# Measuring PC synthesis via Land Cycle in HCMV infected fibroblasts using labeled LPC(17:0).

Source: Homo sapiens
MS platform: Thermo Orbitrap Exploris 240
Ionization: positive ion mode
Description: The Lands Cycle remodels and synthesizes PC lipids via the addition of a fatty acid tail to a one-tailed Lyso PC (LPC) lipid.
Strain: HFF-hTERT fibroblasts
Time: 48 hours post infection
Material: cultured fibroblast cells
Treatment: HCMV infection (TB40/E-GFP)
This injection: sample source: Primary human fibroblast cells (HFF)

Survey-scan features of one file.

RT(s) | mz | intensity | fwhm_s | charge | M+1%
871 | 813.745 | 5.6e5 | 5 | 1 | 64
871 | 1018.972 | 2.2e5 | 6 | 1 | 71
871 | 878.867 | 1.2e5 | 4 | 1 | 83
871 | 884.821 | 7.8e4 | 4 | - | -
871 | 829.719 | 7.8e4 | 5 | 1 | 78
871 | 850.836 | 7.8e4 | 4 | - | -
872 | 1103.067 | 1.7e5 | 6 | 1 | 64
873 | 1044.988 | 8.7e4 | 7 | 1 | 76
876 | 834.805 | 9.1e4 | 5 | 1 | 81
876 | 1425.391 | 8.5e4 | 5 | 2 | 165
876 | 918.899 | 7.8e4 | 4 | - | -
876 | 209.117 | 5.9e5 | 112 | - | -
876 | 839.761 | 6.1e4 | 4 | 1 | 67
881 | 944.915 | 6.8e4 | 3 | 1 | 63
881 | 860.821 | 8.8e4 | 5 | 1 | 73
882 | 822.805 | 7.1e4 | 5 | 1 | 44
883 | 1263.187 | 1.4e5 | 5 | 1 | 108
884 | 1006.951 | 9.7e4 | 6 | 1 | 43
887 | 1032.967 | 1.1e5 | 6 | 1 | 76
891 | 904.832 | 8.9e4 | 66 | - | -
891 | 878.816 | 7.5e4 | 16 | - | -
892 | 894.899 | 1.2e5 | 4 | 1 | 68
893 | 369.352 | 2.1e5 | 5 | 1 | 30
893 | 815.761 | 9.6e4 | 4 | 1 | 67
893 | 810.805 | 9.0e4 | 4 | 1 | 51
894 | 836.821 | 3.0e5 | 5 | 1 | 71
894 | 920.914 | 2.5e5 | 4 | 1 | 71
894 | 841.776 | 1.9e5 | 5 | 1 | 51
895 | 1536.919 | 8.5e4 | 4 | 2 | 126
897 | 559.493 | 6.9e4 | 7 | - | -
904 | 1034.983 | 7.0e4 | 5 | - | -
907 | 1035.986 | 6.2e4 | 5 | - | -
908 | 878.815 | 6.3e4 | 7 | - | -
909 | 1331.250 | 2.8e5 | 5 | 1 | 117
909 | 1415.343 | 6.1e4 | 4 | 1 | 116
910 | 1648.948 | 8.6e4 | 4 | 1 | 85
910 | 1649.447 | 6.0e4 | 4 | 2 | 122
913 | 467.165 | 9.8e4 | 489 | - | -
915 | 869.807 | 6.1e4 | 3 | - | -
916 | 864.852 | 1.1e5 | 5 | 1 | 56
